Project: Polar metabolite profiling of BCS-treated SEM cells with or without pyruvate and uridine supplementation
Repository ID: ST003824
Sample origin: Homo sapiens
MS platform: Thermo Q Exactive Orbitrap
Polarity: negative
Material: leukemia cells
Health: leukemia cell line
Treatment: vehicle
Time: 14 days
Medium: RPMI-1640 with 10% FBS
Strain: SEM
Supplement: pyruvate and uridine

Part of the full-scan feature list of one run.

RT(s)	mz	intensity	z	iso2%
178	163.985	9.7e4	-	-
178	220.147	8.1e4	-	-
178	163.077	6.9e4	-	-
178	322.907	6.3e4	-	-
178	370.973	5.7e4	-	-
180	366.970	6.8e5	-	-
180	122.995	4.5e5	-	-
180	120.009	3.7e5	-	-
180	105.019	1.3e5	-	-
180	249.170	1.1e5	-	-
180	133.087	1.1e5	-	-
180	103.040	9.9e4	-	-
180	114.936	8.1e4	-	-
180	155.071	7.9e4	-	-
180	181.062	7.7e4	-	-
180	251.165	5.9e4	-	-
181	100.040	8.3e5	-	-
181	122.002	4.6e5	-	-
181	180.996	3.4e5	-	-
181	87.009	3.4e5	-	-
181	198.990	2.3e5	-	-
181	122.033	1.3e5	-	-
181	339.030	1.1e5	-	-
181	199.134	9.6e4	-	-
181	88.004	7.7e4	-	-
181	200.002	6.7e4	-	-
181	170.028	6.6e4	-	-
181	161.036	6.5e4	-	-
181	508.946	5.7e4	-	-
182	353.049	9.6e5	1	-
183	224.978	8.7e5	-	-
183	122.007	5.7e5	1	-
183	179.000	5.5e5	-	-
183	178.999	4.2e5	-	-
183	179.992	3.9e5	-	-
183	124.994	3.2e5	-	-
183	148.999	2.9e5	-	-
183	116.035	2.4e5	-	-
183	96.970	8.9e4	-	-
183	219.969	8.9e4	-	-
183	99.045	8.1e4	-	-
183	135.045	6.8e4	-	-
183	141.056	6.6e4	-	-
183	255.240	6.1e4	-	-
183	227.165	5.4e4	-	-
184	533.992	2.2e5	-	-
184	199.982	1.7e5	-	-
184	98.025	1.5e5	-	-
184	159.066	1.1e5	-	-
184	118.041	1.1e5	-	-
184	123.902	1.1e5	-	-
184	121.041	7.3e4	-	-
184	173.018	6.1e4	-	-
186	407.002	3.5e5	-	-
186	148.988	3.0e5	-	-
186	224.986	1.5e5	-	-
186	521.991	1.1e5	-	-
186	225.981	1.0e5	-	-
186	311.914	7.2e4	-	-
186	173.118	6.6e4	-	-
186	234.158	5.8e4	-	-
187	490.881	8.5e5	1	20
187	178.984	5.0e5	-	-
187	415.007	2.0e5	-	-
187	742.955	1.4e5	-	-
187	192.012	1.2e5	-	-
187	169.098	1.0e5	-	-
187	368.966	7.4e4	-	-
187	534.994	6.8e4	-	-
187	121.998	5.9e4	-	-
187	499.968	5.6e4	-	-
189	397.947	2.6e5	-	-
189	121.983	1.5e5	-	-
189	207.995	1.3e5	-	-
189	151.001	1.2e5	-	-
189	346.980	9.3e4	-	-
189	240.051	8.4e4	-	-
189	93.001	8.4e4	-	-
189	116.080	8.1e4	-	-
189	183.012	6.9e4	-	-
189	127.040	6.3e4	-	-
190	430.925	6.0e4	-	-
190	153.992	1.6e5	-	-
190	144.111	1.1e5	-	-
190	117.056	8.9e4	-	-
190	371.017	8.7e4	1	-
190	522.853	7.2e4	-	-
190	726.865	6.6e4	-	-
190	151.998	6.5e4	-	-
190	114.936	5.5e4	-	-
191	257.049	8.0e4	-	-
192	123.008	2.3e5	-	-
192	137.024	1.0e5	-	-
192	200.174	1.0e5	-	-
192	243.160	1.0e5	-	-
192	251.013	6.6e4	-	-
192	239.129	6.3e4	-	-
193	480.891	1.6e5	1	51
193	226.181	7.6e4	-	-
193	370.930	6.2e4	-	-
